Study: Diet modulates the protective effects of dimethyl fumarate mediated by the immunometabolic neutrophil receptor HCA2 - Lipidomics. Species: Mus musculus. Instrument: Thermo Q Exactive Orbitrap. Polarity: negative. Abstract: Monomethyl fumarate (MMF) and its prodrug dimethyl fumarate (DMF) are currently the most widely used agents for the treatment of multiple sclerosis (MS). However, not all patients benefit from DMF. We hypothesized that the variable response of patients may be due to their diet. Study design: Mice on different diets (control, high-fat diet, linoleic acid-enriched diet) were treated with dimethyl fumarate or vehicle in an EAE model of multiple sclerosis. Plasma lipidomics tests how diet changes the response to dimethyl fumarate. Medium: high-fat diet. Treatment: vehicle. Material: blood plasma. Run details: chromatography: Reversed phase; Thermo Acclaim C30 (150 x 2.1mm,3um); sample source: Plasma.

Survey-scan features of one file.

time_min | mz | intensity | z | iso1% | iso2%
15.11 | 769.624 | 2.4e5 | - | - | -
15.11 | 846.683 | 2.4e5 | - | - | -
15.11 | 984.626 | 2.3e5 | - | - | -
15.11 | 957.605 | 2.3e5 | 1 | 73 | 52
15.11 | 1049.640 | 2.3e5 | - | - | -
15.11 | 1025.592 | 2.2e5 | 1 | 59 | 51
15.11 | 1984.270 | 1.5e5 | 1 | 112 | -
15.11 | 1185.615 | 1.4e5 | 1 | 74 | -
15.11 | 970.600 | 1.4e5 | - | - | -
15.11 | 2052.258 | 1.3e5 | - | - | -
15.11 | 1161.570 | 1.3e5 | 1 | 62 | -
15.11 | 2094.237 | 1.1e5 | 1 | 122 | -
15.11 | 1097.593 | 8.3e4 | - | - | -
15.11 | 890.552 | 8.1e4 | - | - | -
15.11 | 839.629 | 7.9e4 | - | - | -
15.11 | 1961.253 | 7.7e4 | - | - | -
15.11 | 880.607 | 6.1e4 | - | - | -
15.11 | 1880.238 | 5.8e4 | - | - | -
15.16 | 916.568 | 5.2e5 | 1 | 70 | -
15.16 | 1239.585 | 4.1e5 | 1 | 54 | 22
15.16 | 830.674 | 3.6e5 | - | - | -
15.16 | 1567.252 | 3.6e5 | 1 | 93 | -
15.16 | 984.556 | 3.5e5 | 1 | 56 | 24
15.16 | 831.579 | 3.2e5 | - | - | -
15.16 | 1890.266 | 3.1e5 | 1 | 129 | -
15.16 | 1052.543 | 2.6e5 | 1 | 44 | -
15.16 | 1635.234 | 2.3e5 | - | - | -
15.16 | 1958.257 | 2.3e5 | 1 | 132 | -
15.16 | 981.654 | 2.3e5 | 1 | 56 | -
15.16 | 2027.251 | 1.9e5 | 1 | 70 | -
15.16 | 1093.580 | 1.9e5 | 1 | 49 | -
15.16 | 1117.628 | 1.9e5 | 1 | 54 | -
15.16 | 1052.610 | 1.8e5 | 1 | 77 | -
15.16 | 928.628 | 1.7e5 | 1 | 73 | -
15.16 | 892.650 | 1.5e5 | 1 | 60 | -
15.16 | 961.620 | 1.4e5 | - | - | -
15.16 | 1120.598 | 1.3e5 | - | - | -
15.16 | 1120.530 | 1.2e5 | - | - | -
15.16 | 1253.602 | 1.1e5 | 1 | 62 | -
15.16 | 1011.662 | 1.0e5 | - | - | -
15.16 | 1188.588 | 1.0e5 | - | - | -
15.16 | 1321.589 | 9.5e4 | 1 | 63 | -
15.16 | 1836.284 | 8.6e4 | - | - | -
15.16 | 1079.645 | 8.2e4 | - | - | -
15.16 | 1147.631 | 7.6e4 | - | - | -
15.16 | 852.578 | 5.6e4 | - | - | -
15.16 | 1215.617 | 5.2e4 | - | - | -
15.20 | 734.632 | 3.3e5 | - | - | -
15.20 | 883.692 | 3.0e5 | 1 | 65 | -
15.20 | 1307.573 | 2.9e5 | 1 | 50 | 19
15.20 | 938.784 | 2.8e5 | 1 | 64 | -
15.20 | 977.591 | 2.8e5 | 1 | 49 | 26
15.20 | 912.635 | 1.8e5 | - | - | -
15.20 | 802.563 | 1.6e5 | 1 | 45 | -
15.20 | 772.587 | 1.2e5 | 1 | 49 | -
15.20 | 1044.573 | 1.2e5 | - | - | -
15.20 | 804.577 | 1.0e5 | - | - | -
15.20 | 1229.556 | 8.4e4 | 1 | 53 | -
15.20 | 668.518 | 7.2e4 | - | - | -
15.20 | 1389.579 | 7.0e4 | - | - | -
15.20 | 792.557 | 6.5e4 | - | - | -
15.20 | 1188.517 | 5.9e4 | - | - | -
15.20 | 1048.604 | 5.7e4 | - | - | -
15.20 | 951.682 | 4.8e4 | - | - | -
15.26 | 898.701 | 7.7e5 | - | - | -
15.26 | 707.596 | 5.4e5 | 1 | 40 | -
15.26 | 1102.852 | 4.9e5 | 1 | 68 | -
15.26 | 680.577 | 4.3e5 | 1 | 50 | 31
15.26 | 868.690 | 3.1e5 | 1 | 60 | -
15.26 | 1710.326 | 2.0e5 | - | - | -
15.26 | 976.584 | 2.0e5 | - | - | -
15.26 | 936.614 | 1.7e5 | - | - | -
15.26 | 1777.309 | 1.6e5 | 1 | 119 | -
15.26 | 908.594 | 1.6e5 | - | - | -
15.26 | 953.590 | 1.6e5 | 1 | 88 | -
15.26 | 896.680 | 1.6e5 | 1 | 64 | -
15.26 | 1181.552 | 1.5e5 | 1 | 30 | -
15.26 | 1846.301 | 1.5e5 | - | - | -
15.26 | 1113.564 | 1.5e5 | 1 | 56 | -
15.26 | 784.622 | 1.4e5 | - | - | -
15.26 | 1045.575 | 1.4e5 | 1 | 64 | -
15.26 | 970.569 | 1.1e5 | - | - | -
15.26 | 1914.283 | 1.1e5 | - | - | -
15.26 | 938.608 | 1.1e5 | - | - | -
15.26 | 972.572 | 1.0e5 | - | - | -
15.26 | 1249.539 | 7.1e4 | - | - | -
15.26 | 714.457 | 6.4e4 | - | - | -
15.26 | 1981.267 | 5.9e4 | 1 | 114 | -
15.30 | 990.650 | 4.7e5 | 1 | 61 | 18
15.30 | 936.674 | 4.3e5 | 1 | 56 | -
15.30 | 1239.832 | 2.2e5 | 1 | 73 | -
15.30 | 1375.560 | 2.0e5 | 1 | 55 | -
15.30 | 1058.638 | 1.3e5 | 1 | 63 | -
15.30 | 1193.827 | 1.2e5 | - | - | -
15.30 | 1443.550 | 1.2e5 | 1 | 61 | -
15.30 | 980.621 | 1.1e5 | - | - | -
15.30 | 1004.663 | 9.2e4 | 1 | 57 | -
15.30 | 1297.544 | 8.3e4 | - | - | -
15.30 | 692.572 | 8.0e4 | - | - | -
15.30 | 1185.736 | 5.3e4 | 1 | 72 | -
15.30 | 1579.527 | 5.1e4 | - | - | -
15.30 | 1457.562 | 4.8e4 | - | - | -
15.30 | 1307.819 | 4.6e4 | - | - | -
15.30 | 1064.605 | 4.5e4 | - | - | -
15.34 | 743.609 | 7.8e4 | - | - | -
15.34 | 1511.537 | 7.1e4 | 1 | 79 | -
15.37 | 776.562 | 1.3e5 | 1 | 62 | -
15.37 | 994.729 | 1.0e5 | 1 | 81 | -
15.40 | 824.666 | 9.7e4 | 1 | 59 | -
15.40 | 1211.752 | 3.2e4 | - | - | -
15.44 | 824.582 | 5.4e5 | 1 | 54 | -
15.44 | 892.569 | 2.9e5 | 1 | 51 | -
15.44 | 960.557 | 2.2e5 | 1 | 53 | -
15.44 | 872.583 | 2.2e5 | 1 | 48 | -
15.44 | 1485.925 | 1.9e5 | 1 | 58 | -
15.44 | 1032.621 | 1.8e5 | 1 | 54 | -
15.44 | 1028.546 | 1.6e5 | 1 | 53 | -
15.44 | 882.580 | 1.4e5 | - | - | -
15.44 | 794.609 | 1.2e5 | 1 | 47 | -
15.44 | 1096.532 | 1.2e5 | - | - | -
15.44 | 950.568 | 1.1e5 | - | - | -
15.44 | 940.572 | 1.1e5 | - | - | -
15.44 | 1164.520 | 9.2e4 | - | - | -
15.44 | 927.579 | 7.9e4 | - | - | -
15.44 | 1008.558 | 7.8e4 | 1 | 72 | -
15.44 | 1232.503 | 6.9e4 | - | - | -
15.44 | 886.617 | 6.6e4 | - | - | -
15.44 | 888.615 | 5.0e4 | - | - | -
15.48 | 910.658 | 7.5e5 | 1 | 50 | -
15.48 | 964.634 | 5.6e5 | 1 | 53 | 17
15.48 | 664.591 | 5.4e5 | 1 | 50 | 12
15.48 | 618.585 | 4.2e5 | 1 | 44 | -
15.48 | 1076.837 | 4.2e5 | 1 | 68 | 27
15.48 | 750.547 | 4.1e5 | 1 | 40 | -
15.48 | 968.714 | 3.4e5 | 1 | 63 | -
15.48 | 842.675 | 3.1e5 | 1 | 44 | -
15.48 | 890.630 | 1.7e5 | 1 | 59 | -
15.48 | 978.646 | 1.6e5 | 1 | 56 | 27
15.48 | 765.606 | 1.6e5 | - | - | -
15.48 | 910.599 | 1.5e5 | - | - | -
15.48 | 654.562 | 1.4e5 | 1 | 38 | -
15.48 | 1100.609 | 1.3e5 | 1 | 50 | -
15.48 | 944.559 | 1.3e5 | 1 | 51 | -
15.48 | 942.639 | 1.1e5 | 1 | 89 | -
15.48 | 620.599 | 1.1e5 | - | - | -
15.48 | 905.686 | 1.1e5 | - | - | -
15.48 | 1046.633 | 8.7e4 | 1 | 56 | -
15.48 | 850.646 | 7.0e4 | - | - | -
15.48 | 1552.907 | 5.4e4 | - | - | -
15.48 | 1300.491 | 4.9e4 | - | - | -
15.53 | 866.630 | 3.1e5 | 1 | 59 | -
15.53 | 894.663 | 3.0e5 | 1 | 70 | -
15.53 | 814.680 | 2.6e5 | 1 | 52 | -
15.53 | 1003.609 | 1.1e5 | - | - | -
15.53 | 1139.583 | 8.9e4 | - | - | -
15.53 | 1071.596 | 8.2e4 | 1 | 59 | -
15.53 | 880.691 | 7.3e4 | - | - | -
15.53 | 1207.572 | 6.8e4 | 1 | 62 | -
15.53 | 934.618 | 6.4e4 | - | - | -
15.53 | 1114.622 | 5.8e4 | - | - | -
15.53 | 1275.557 | 5.5e4 | - | - | -
15.53 | 1002.606 | 4.5e4 | - | - | -
15.53 | 1343.545 | 4.1e4 | - | - | -
15.53 | 1005.617 | 3.5e4 | - | - | -
15.58 | 1129.628 | 7.0e5 | 1 | 65 | 32
15.58 | 1197.616 | 5.7e5 | 1 | 55 | 32
15.58 | 1265.602 | 3.9e5 | 1 | 67 | 34
15.58 | 1333.589 | 3.4e5 | 1 | 52 | 33
15.58 | 1469.566 | 1.9e5 | 1 | 61 | 32
15.58 | 1537.553 | 1.4e5 | 1 | 51 | -
15.58 | 915.637 | 1.3e5 | - | - | -
15.58 | 1051.610 | 1.2e5 | - | - | -
15.58 | 1211.634 | 1.2e5 | 1 | 55 | 32
15.58 | 983.623 | 1.2e5 | - | - | -
15.58 | 1187.586 | 1.1e5 | - | - | -
15.58 | 1671.358 | 9.4e4 | - | - | -
15.58 | 1279.620 | 9.0e4 | 1 | 82 | 43
15.58 | 1255.572 | 8.2e4 | - | - | -
15.58 | 874.665 | 8.0e4 | 1 | 50 | -
15.58 | 1146.615 | 7.8e4 | 1 | 68 | -
15.58 | 1323.558 | 7.2e4 | 1 | 78 | 75
15.58 | 1875.314 | 7.0e4 | 1 | 83 | -
15.58 | 1738.340 | 6.9e4 | 1 | 97 | -
15.58 | 1483.583 | 6.7e4 | - | - | -
15.58 | 1806.329 | 6.5e4 | 1 | 123 | -
15.58 | 1551.569 | 6.1e4 | - | - | -
15.58 | 1942.301 | 5.8e4 | 1 | 132 | -
15.58 | 1350.575 | 5.6e4 | 1 | 58 | -
15.58 | 2079.276 | 5.6e4 | - | - | -
15.58 | 723.499 | 5.4e4 | - | - | -
15.58 | 987.635 | 5.1e4 | - | - | -
15.58 | 1418.566 | 4.9e4 | 1 | 73 | -
15.58 | 902.708 | 4.8e4 | - | - | -
15.58 | 962.649 | 4.7e4 | - | - | -
15.58 | 1619.553 | 4.2e4 | - | - | -
15.58 | 1105.669 | 4.0e4 | - | - | -
15.58 | 941.691 | 3.8e4 | - | - | -
15.58 | 1687.541 | 3.4e4 | - | - | -
15.61 | 1401.577 | 2.3e5 | 1 | 65 | 38
15.61 | 1161.739 | 2.1e5 | 1 | 65 | 27
15.61 | 1075.658 | 1.1e5 | 1 | 73 | -
15.61 | 1143.645 | 1.1e5 | 1 | 57 | 25
15.61 | 946.692 | 1.0e5 | - | - | -
15.61 | 1347.607 | 8.8e4 | 1 | 76 | -
15.61 | 1415.595 | 8.2e4 | 1 | 68 | -
15.61 | 1010.641 | 7.4e4 | 1 | 49 | -
15.61 | 1214.600 | 6.7e4 | - | - | -
15.61 | 1123.610 | 5.8e4 | - | - | -
15.61 | 1527.523 | 5.7e4 | 1 | 78 | -
15.61 | 1183.722 | 5.6e4 | 1 | 70 | -
15.61 | 1282.588 | 5.3e4 | - | - | -
15.61 | 1459.535 | 5.3e4 | - | - | -
15.61 | 908.679 | 5.1e4 | - | - | -
15.61 | 1257.577 | 5.1e4 | - | - | -
15.61 | 1673.529 | 4.7e4 | - | - | -
15.61 | 2010.292 | 4.6e4 | 1 | 121 | -
15.61 | 1393.553 | 4.3e4 | - | - | -
15.61 | 1030.638 | 3.9e4 | - | - | -
15.61 | 565.127 | 3.7e4 | - | - | -
15.61 | 798.604 | 3.4e4 | - | - | -
15.61 | 2215.249 | 3.4e4 | - | - | -
15.64 | 1605.540 | 6.6e4 | 1 | 99 | 55
15.64 | 1391.548 | 6.4e4 | - | - | -
15.64 | 814.600 | 6.0e4 | 1 | 73 | -
15.64 | 944.677 | 3.8e4 | - | - | -
15.64 | 833.617 | 3.8e4 | - | - | -
15.64 | 527.130 | 3.6e4 | - | - | -
15.64 | 469.783 | 3.4e4 | - | - | -
15.66 | 1187.754 | 1.3e5 | 1 | 66 | 32
15.66 | 802.487 | 3.7e4 | - | - | -
15.69 | 1496.924 | 6.8e5 | 1 | 87 | 40
15.69 | 792.593 | 1.1e5 | 1 | 52 | -
15.69 | 1564.911 | 1.0e5 | 1 | 92 | 51
15.69 | 640.592 | 6.5e4 | - | - | -
15.69 | 1539.563 | 4.8e4 | - | - | -
15.69 | 1632.898 | 4.3e4 | 1 | 108 | -
15.69 | 668.623 | 3.6e4 | - | - | -
15.69 | 794.573 | 3.3e4 | - | - | -
15.69 | 1012.742 | 3.3e4 | - | - | -
15.69 | 594.586 | 3.3e4 | - | - | -
15.69 | 666.844 | 3.2e4 | - | - | -
15.71 | 864.615 | 1.5e5 | 1 | 56 | -
15.71 | 1383.876 | 1.0e5 | 1 | 83 | 43
15.71 | 1451.865 | 5.4e4 | 1 | 80 | -
15.71 | 842.631 | 4.7e4 | - | - | -
15.75 | 664.628 | 5.4e5 | 1 | 54 | 11
15.75 | 710.634 | 4.5e5 | 1 | 53 | 13
15.75 | 700.605 | 1.5e5 | - | - | -
15.75 | 727.625 | 9.8e4 | 1 | 45 | -
15.75 | 1010.574 | 9.3e4 | 1 | 52 | 28
15.75 | 702.602 | 5.7e4 | - | - | -
15.75 | 804.578 | 5.5e4 | 1 | 57 | -
15.75 | 1214.538 | 4.5e4 | 1 | 59 | -
15.75 | 1158.611 | 4.0e4 | - | - | -
15.75 | 795.613 | 3.1e4 | - | - | -
15.78 | 871.697 | 6.2e5 | - | - | -
15.78 | 637.592 | 3.2e5 | 1 | 49 | -
15.78 | 874.599 | 2.3e5 | 1 | 59 | 21
15.78 | 752.564 | 1.9e5 | 1 | 49 | -
15.78 | 939.684 | 1.8e5 | 1 | 58 | -
15.78 | 942.587 | 1.3e5 | 1 | 55 | 23
15.78 | 654.583 | 1.2e5 | 1 | 43 | -
15.78 | 591.586 | 1.2e5 | 1 | 47 | -
15.78 | 970.733 | 1.0e5 | 1 | 68 | -
15.78 | 627.563 | 9.5e4 | - | - | -
15.78 | 1039.727 | 8.5e4 | 1 | 71 | -
15.78 | 726.548 | 8.4e4 | 1 | 45 | -
15.78 | 1078.562 | 7.2e4 | 1 | 60 | -
15.78 | 944.718 | 5.4e4 | - | - | -
15.78 | 1146.549 | 5.3e4 | 1 | 76 | -
15.78 | 1004.730 | 3.8e4 | 1 | 58 | -
15.78 | 826.638 | 3.3e4 | - | - | -
15.78 | 629.561 | 3.2e4 | - | - | -
15.78 | 1038.719 | 3.2e4 | - | - | -
15.81 | 833.679 | 7.0e5 | 1 | 52 | 14
15.81 | 886.659 | 5.3e5 | 1 | 57 | 16
15.81 | 808.672 | 3.4e5 | 1 | 53 | 29
15.81 | 782.611 | 2.9e5 | 1 | 49 | 15
15.81 | 901.667 | 1.5e5 | 1 | 43 | -
15.81 | 1036.758 | 1.3e5 | 1 | 73 | 25
15.81 | 773.657 | 1.1e5 | 1 | 52 | -
15.81 | 1007.671 | 1.1e5 | 1 | 53 | -
15.81 | 922.660 | 9.5e4 | 1 | 69 | -
15.81 | 954.647 | 9.4e4 | 1 | 52 | 19
15.81 | 1037.642 | 7.0e4 | - | - | -
15.81 | 811.675 | 7.0e4 | - | - | -
15.81 | 1022.635 | 6.2e4 | 1 | 60 | -
15.81 | 1105.627 | 5.3e4 | 1 | 39 | -
15.81 | 850.600 | 5.3e4 | 1 | 58 | -
15.81 | 744.596 | 5.2e4 | - | - | -
15.81 | 1104.743 | 5.1e4 | - | - | -
15.81 | 1090.623 | 5.0e4 | 1 | 48 | -
15.81 | 990.751 | 4.8e4 | 1 | 79 | -
15.81 | 1173.614 | 3.8e4 | - | - | -
15.85 | 812.667 | 2.4e5 | 1 | 45 | -
15.85 | 678.608 | 2.4e5 | 1 | 56 | 14
15.85 | 632.602 | 1.5e5 | 1 | 50 | -
15.85 | 892.648 | 1.2e5 | 1 | 46 | -
15.85 | 692.624 | 9.2e4 | 1 | 48 | -
15.85 | 969.655 | 8.8e4 | 1 | 55 | -
15.85 | 695.599 | 8.6e4 | 1 | 47 | -
15.85 | 668.579 | 7.4e4 | - | - | -
15.85 | 646.618 | 5.7e4 | 1 | 53 | -
15.85 | 1241.601 | 3.4e4 | - | - | -
15.85 | 874.868 | 3.3e4 | - | - | -
15.88 | 856.627 | 1.2e5 | 1 | 53 | -
15.88 | 790.602 | 5.7e4 | 1 | 45 | -
15.90 | 816.617 | 2.1e5 | 1 | 53 | -
15.90 | 884.604 | 3.9e4 | - | - | -
15.93 | 674.589 | 2.5e5 | 1 | 44 | 31
15.93 | 701.609 | 1.9e5 | 1 | 50 | -
15.93 | 918.665 | 4.0e4 | - | - | -
15.96 | 684.618 | 7.8e5 | 1 | 48 | 12
15.96 | 728.647 | 6.1e4 | - | - | -
15.96 | 1149.651 | 4.2e4 | - | - | -
15.96 | 752.605 | 3.8e4 | - | - | -
15.98 | 844.691 | 7.5e5 | - | - | -
15.98 | 877.704 | 6.1e5 | 1 | 57 | 16
15.98 | 890.697 | 4.9e5 | 1 | 60 | 18
15.98 | 946.694 | 1.6e5 | 1 | 38 | -
15.98 | 945.691 | 1.4e5 | - | - | -
15.98 | 958.685 | 1.4e5 | 1 | 57 | -
15.98 | 880.668 | 7.8e4 | 1 | 73 | 90
15.98 | 1013.681 | 7.3e4 | 1 | 75 | -
15.98 | 1026.676 | 7.2e4 | - | - | -
15.98 | 817.680 | 6.6e4 | 1 | 49 | -
15.98 | 1081.668 | 5.9e4 | 1 | 64 | -
15.98 | 932.795 | 5.7e4 | - | - | -
15.98 | 840.615 | 5.3e4 | - | - | -
15.98 | 1094.669 | 4.6e4 | - | - | -
16.02 | 652.590 | 3.1e5 | 1 | 47 | -
16.02 | 794.609 | 2.0e5 | 1 | 51 | -
16.02 | 830.675 | 1.7e5 | - | - | -
16.02 | 606.584 | 1.5e5 | 1 | 49 | -
16.02 | 991.611 | 1.3e5 | 1 | 65 | -
16.02 | 1127.585 | 1.1e5 | 1 | 54 | -
16.02 | 1059.597 | 9.7e4 | 1 | 61 | -
16.02 | 1221.822 | 9.3e4 | 1 | 71 | -
16.02 | 994.732 | 9.0e4 | 1 | 56 | -
16.02 | 776.562 | 8.1e4 | 1 | 39 | -
16.02 | 784.670 | 8.0e4 | - | - | -
16.02 | 1195.570 | 7.6e4 | - | - | -
16.02 | 1175.816 | 5.3e4 | - | - | -
16.02 | 1005.625 | 5.1e4 | - | - | -
16.02 | 1263.558 | 5.0e4 | 1 | 93 | -
16.02 | 1399.532 | 4.7e4 | - | - | -
16.02 | 1932.311 | 4.2e4 | - | - | -
16.02 | 1485.598 | 4.1e4 | - | - | -
16.02 | 1315.572 | 3.9e4 | - | - | -
16.02 | 862.600 | 3.6e4 | - | - | -
16.02 | 2045.246 | 3.4e4 | - | - | -
16.06 | 1253.602 | 6.7e5 | 1 | 62 | 21
16.06 | 1321.590 | 5.0e5 | 1 | 62 | 21
16.06 | 835.650 | 2.8e5 | 1 | 45 | 27
16.06 | 1063.656 | 1.9e5 | 1 | 54 | -
16.06 | 1782.328 | 1.9e5 | 1 | 97 | 59
16.06 | 1199.632 | 1.9e5 | 1 | 59 | -
16.06 | 1714.341 | 1.8e5 | 1 | 105 | 61
16.06 | 1850.312 | 1.7e5 | 1 | 101 | 55
16.06 | 995.668 | 1.7e5 | 1 | 59 | 19
16.06 | 971.625 | 1.7e5 | 1 | 72 | 56
16.06 | 1646.355 | 1.6e5 | 1 | 129 | 68
16.06 | 862.668 | 1.5e5 | 1 | 51 | -
16.06 | 1918.301 | 1.4e5 | 1 | 105 | 82
16.06 | 1335.607 | 1.4e5 | 1 | 69 | 30
16.06 | 928.684 | 1.3e5 | 1 | 29 | -
16.06 | 1986.289 | 1.3e5 | 1 | 109 | 58
16.06 | 1134.617 | 1.3e5 | 1 | 54 | -
16.06 | 868.691 | 1.3e5 | 1 | 64 | -
16.06 | 1066.628 | 1.2e5 | 1 | 53 | -
16.06 | 728.562 | 1.1e5 | 1 | 56 | -
16.06 | 920.677 | 1.1e5 | - | - | -
16.06 | 2054.272 | 1.1e5 | 1 | 107 | 64
16.06 | 998.643 | 1.0e5 | 1 | 59 | -
16.06 | 930.655 | 1.0e5 | 1 | 48 | -
16.06 | 1202.604 | 9.7e4 | 1 | 71 | -
16.06 | 1338.578 | 8.9e4 | 1 | 45 | -
16.06 | 2122.258 | 8.9e4 | 1 | 106 | 71
16.06 | 796.626 | 7.7e4 | - | - | -
16.06 | 1111.609 | 7.2e4 | - | - | -
16.06 | 2190.248 | 7.1e4 | 1 | 120 | 83
16.06 | 1025.679 | 6.9e4 | - | - | -
16.06 | 1161.654 | 6.5e4 | 1 | 68 | -
16.06 | 1406.568 | 6.2e4 | 1 | 77 | -
16.06 | 1179.599 | 5.5e4 | 1 | 54 | -
16.06 | 2258.234 | 5.4e4 | 1 | 115 | 66
16.06 | 1365.616 | 5.3e4 | 1 | 67 | -
16.06 | 642.562 | 5.2e4 | - | - | -
16.06 | 1247.583 | 5.2e4 | - | - | -
16.06 | 975.638 | 5.1e4 | - | - | -
16.06 | 669.581 | 5.1e4 | 1 | 51 | -
16.06 | 1583.509 | 5.0e4 | 1 | 59 | -
16.06 | 1331.546 | 4.7e4 | - | - | -
16.06 | 2001.312 | 4.6e4 | - | - | -
16.06 | 957.690 | 4.4e4 | - | - | -
16.06 | 786.601 | 4.1e4 | - | - | -
16.06 | 1451.543 | 3.8e4 | - | - | -
16.06 | 2327.227 | 3.5e4 | - | - | -
16.06 | 1065.614 | 3.4e4 | - | - | -
16.06 | 1610.531 | 3.3e4 | - | - | -
